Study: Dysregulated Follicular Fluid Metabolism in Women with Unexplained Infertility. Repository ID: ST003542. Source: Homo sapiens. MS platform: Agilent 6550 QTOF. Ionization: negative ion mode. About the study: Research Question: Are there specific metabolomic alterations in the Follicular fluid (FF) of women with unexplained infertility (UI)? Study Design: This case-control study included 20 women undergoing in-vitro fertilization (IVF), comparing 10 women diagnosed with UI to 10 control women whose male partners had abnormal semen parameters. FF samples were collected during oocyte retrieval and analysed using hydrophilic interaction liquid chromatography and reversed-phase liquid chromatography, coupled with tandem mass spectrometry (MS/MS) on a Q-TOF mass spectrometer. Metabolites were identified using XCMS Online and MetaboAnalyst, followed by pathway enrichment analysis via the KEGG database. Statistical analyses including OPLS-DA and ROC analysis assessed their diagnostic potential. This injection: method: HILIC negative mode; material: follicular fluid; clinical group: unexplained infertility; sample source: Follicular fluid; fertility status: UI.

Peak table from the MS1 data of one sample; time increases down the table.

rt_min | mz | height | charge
8.26 | 327.015 | 1.6e3 | -
8.26 | 635.051 | 1.3e3 | 1
8.26 | 515.054 | 8.1e2 | -
8.26 | 396.098 | 5.8e2 | -
8.30 | 525.061 | 7.1e2 | -
8.30 | 263.103 | 6.7e2 | -
8.30 | 358.007 | 6.1e2 | -
8.30 | 239.019 | 5.6e2 | -
8.30 | 392.094 | 5.6e2 | -
8.34 | 401.073 | 1.2e3 | -
8.34 | 291.041 | 9.4e2 | -
8.34 | 250.072 | 8.0e2 | -
8.34 | 365.042 | 7.4e2 | -
8.34 | 255.017 | 6.7e2 | -
8.34 | 441.245 | 5.0e2 | -
8.34 | 473.167 | 4.8e2 | -
8.34 | 501.063 | 4.4e2 | -
8.39 | 425.085 | 7.5e2 | -
8.39 | 499.066 | 7.3e2 | -
8.39 | 733.020 | 6.4e2 | -
8.39 | 987.040 | 4.4e2 | -
8.44 | 154.059 | 1.2e3 | -
8.44 | 361.096 | 1.0e3 | -
8.44 | 402.128 | 9.9e2 | -
8.44 | 436.075 | 8.1e2 | -
8.44 | 463.081 | 8.0e2 | -
8.44 | 150.886 | 7.4e2 | -
8.44 | 189.023 | 7.2e2 | -
8.44 | 419.078 | 7.0e2 | -
8.44 | 212.925 | 5.6e2 | -
8.44 | 261.129 | 5.0e2 | -
8.48 | 275.046 | 1.3e3 | -
8.48 | 236.101 | 8.4e2 | -
8.48 | 415.104 | 7.2e2 | -
8.48 | 801.024 | 5.8e2 | -
8.48 | 481.217 | 5.4e2 | -
8.50 | 424.088 | 4.9e2 | -
8.54 | 321.071 | 8.1e2 | -
8.54 | 314.027 | 7.6e2 | -
8.54 | 112.983 | 7.4e2 | -
8.60 | 473.175 | 8.1e2 | -
8.60 | 483.050 | 6.1e2 | -
8.60 | 394.098 | 5.9e2 | -
8.60 | 369.096 | 5.8e2 | -
8.60 | 585.081 | 5.3e2 | -
8.60 | 386.145 | 4.1e2 | -
8.67 | 194.902 | 1.3e3 | -
8.67 | 268.082 | 6.6e2 | -
8.67 | 154.013 | 5.7e2 | -
8.67 | 370.114 | 5.6e2 | -
8.67 | 355.996 | 5.5e2 | -
8.68 | 801.129 | 1.3e3 | -
8.68 | 650.066 | 7.7e2 | -
8.68 | 431.083 | 7.3e2 | -
8.68 | 311.040 | 6.7e2 | -
8.68 | 711.099 | 6.3e2 | -
8.68 | 252.012 | 6.0e2 | -
8.68 | 196.873 | 5.6e2 | -
8.68 | 431.224 | 5.0e2 | -
8.68 | 372.100 | 5.0e2 | -
8.72 | 367.238 | 1.2e3 | -
8.72 | 724.077 | 6.3e2 | -
8.72 | 343.104 | 6.0e2 | -
8.72 | 146.043 | 5.2e2 | -
8.72 | 473.278 | 5.1e2 | -
8.77 | 515.558 | 1.0e3 | -
8.77 | 828.120 | 8.5e2 | -
8.77 | 439.102 | 7.9e2 | -
8.77 | 387.095 | 7.0e2 | -
8.77 | 121.027 | 5.4e2 | -
8.77 | 482.064 | 5.2e2 | -
8.84 | 317.023 | 1.1e3 | -
8.84 | 205.028 | 7.7e2 | -
8.84 | 432.128 | 6.8e2 | -
8.84 | 755.131 | 6.3e2 | -
8.84 | 150.886 | 6.1e2 | -
8.84 | 220.143 | 5.9e2 | -
8.84 | 334.141 | 5.7e2 | -
8.84 | 396.094 | 5.2e2 | -
8.86 | 245.093 | 9.2e2 | -
8.86 | 309.112 | 8.3e2 | -
8.86 | 329.917 | 5.7e2 | -
8.86 | 485.177 | 5.6e2 | -
8.86 | 618.299 | 5.5e2 | -
8.86 | 897.032 | 5.4e2 | -
8.86 | 267.065 | 4.7e2 | -
8.88 | 273.031 | 9.4e2 | -
8.88 | 151.022 | 8.0e2 | -
8.88 | 433.059 | 7.8e2 | -
8.88 | 524.562 | 6.9e2 | -
8.88 | 463.076 | 6.3e2 | -
8.88 | 441.245 | 5.2e2 | -
8.88 | 891.032 | 4.4e2 | -
8.91 | 443.189 | 1.5e3 | -
8.91 | 511.283 | 9.4e2 | -
8.91 | 299.022 | 9.3e2 | -
8.91 | 403.001 | 7.8e2 | -
8.91 | 126.902 | 6.7e2 | -
8.91 | 530.201 | 6.7e2 | -
8.91 | 442.567 | 5.9e2 | -
8.91 | 306.937 | 5.4e2 | -
8.91 | 310.172 | 5.3e2 | -
8.91 | 501.174 | 4.5e2 | -
8.97 | 309.077 | 7.8e2 | -
8.97 | 186.041 | 7.1e2 | -
8.97 | 449.092 | 6.4e2 | -
8.97 | 318.090 | 6.0e2 | -
8.97 | 473.169 | 4.9e2 | -
9.04 | 115.018 | 8.0e2 | -
9.04 | 194.991 | 8.0e2 | -
9.04 | 243.049 | 6.3e2 | -
9.04 | 455.312 | 6.3e2 | -
9.04 | 429.011 | 6.2e2 | -
9.04 | 405.069 | 5.5e2 | -
9.04 | 521.148 | 4.8e2 | -
9.06 | 251.000 | 9.7e2 | -
9.06 | 457.183 | 6.6e2 | -
9.06 | 465.298 | 4.0e2 | -
9.07 | 217.025 | 8.4e2 | -
9.07 | 132.896 | 7.2e2 | -
9.07 | 421.023 | 6.8e2 | -
9.07 | 292.097 | 6.0e2 | -
9.07 | 385.004 | 5.6e2 | -
9.07 | 802.135 | 4.2e2 | -
9.09 | 228.961 | 1.7e3 | -
9.09 | 827.116 | 1.5e3 | -
9.09 | 317.022 | 1.1e3 | -
9.09 | 358.014 | 7.7e2 | -
9.09 | 731.019 | 6.4e2 | -
9.09 | 502.067 | 6.3e2 | -
9.09 | 427.281 | 6.2e2 | -
9.14 | 275.048 | 1.2e3 | -
9.14 | 443.089 | 1.1e3 | -
9.14 | 177.906 | 7.7e2 | -
9.14 | 537.263 | 7.1e2 | -
9.14 | 202.066 | 6.0e2 | -
9.14 | 394.101 | 5.7e2 | -
9.14 | 503.068 | 5.7e2 | -
9.14 | 263.102 | 5.4e2 | -
9.14 | 501.060 | 4.8e2 | -
9.21 | 649.065 | 1.7e3 | -
9.21 | 353.077 | 9.1e2 | -
9.21 | 242.172 | 8.9e2 | -
9.21 | 220.060 | 8.9e2 | -
9.21 | 869.036 | 6.4e2 | -
9.21 | 268.081 | 6.0e2 | -
9.21 | 271.042 | 4.7e2 | -
9.23 | 525.055 | 6.7e2 | -
9.23 | 360.100 | 6.6e2 | -
9.23 | 370.110 | 6.4e2 | -
9.23 | 474.163 | 6.3e2 | -
9.23 | 328.978 | 5.8e2 | -
9.23 | 383.174 | 5.7e2 | -
9.23 | 485.173 | 5.6e2 | -
9.23 | 162.890 | 5.4e2 | -
9.23 | 482.064 | 4.9e2 | -
9.25 | 357.084 | 1.3e3 | -
9.25 | 488.160 | 6.8e2 | -
9.25 | 429.072 | 6.7e2 | -
9.25 | 283.260 | 5.8e2 | -
9.25 | 205.030 | 5.5e2 | -
9.25 | 471.206 | 5.5e2 | -
9.25 | 283.037 | 4.8e2 | -
9.26 | 419.120 | 8.4e2 | -
9.26 | 263.049 | 5.1e2 | -
9.30 | 312.904 | 1.1e3 | -
9.30 | 472.062 | 8.7e2 | -
9.30 | 494.566 | 7.0e2 | -
9.30 | 227.098 | 5.2e2 | -
9.30 | 200.949 | 5.1e2 | -
9.30 | 483.053 | 3.7e2 | -
9.39 | 365.043 | 8.3e2 | -
9.39 | 526.064 | 7.4e2 | -
9.39 | 130.962 | 6.3e2 | -
9.39 | 343.103 | 5.6e2 | -
9.39 | 292.099 | 5.6e2 | -
9.43 | 510.063 | 6.4e2 | -
9.43 | 408.064 | 6.0e2 | -
9.43 | 330.079 | 5.8e2 | -
9.43 | 443.196 | 5.1e2 | -
9.43 | 887.028 | 4.3e2 | -
9.44 | 249.970 | 9.3e2 | -
9.44 | 183.028 | 4.5e2 | -
9.44 | 381.228 | 4.0e2 | -
9.46 | 402.135 | 1.0e3 | -
9.46 | 333.105 | 1.0e3 | -
9.46 | 341.035 | 7.3e2 | -
9.46 | 425.082 | 6.8e2 | -
9.46 | 202.066 | 6.3e2 | -
9.46 | 212.925 | 6.0e2 | -
9.46 | 636.055 | 5.3e2 | -
9.46 | 156.893 | 4.6e2 | -
9.50 | 110.023 | 7.1e2 | -
9.50 | 407.082 | 6.7e2 | -
9.50 | 162.038 | 6.1e2 | -
9.50 | 501.173 | 5.4e2 | -
9.58 | 405.104 | 5.4e2 | -
9.58 | 154.866 | 4.8e2 | -
9.58 | 618.072 | 4.6e2 | -
9.62 | 503.070 | 7.8e2 | -
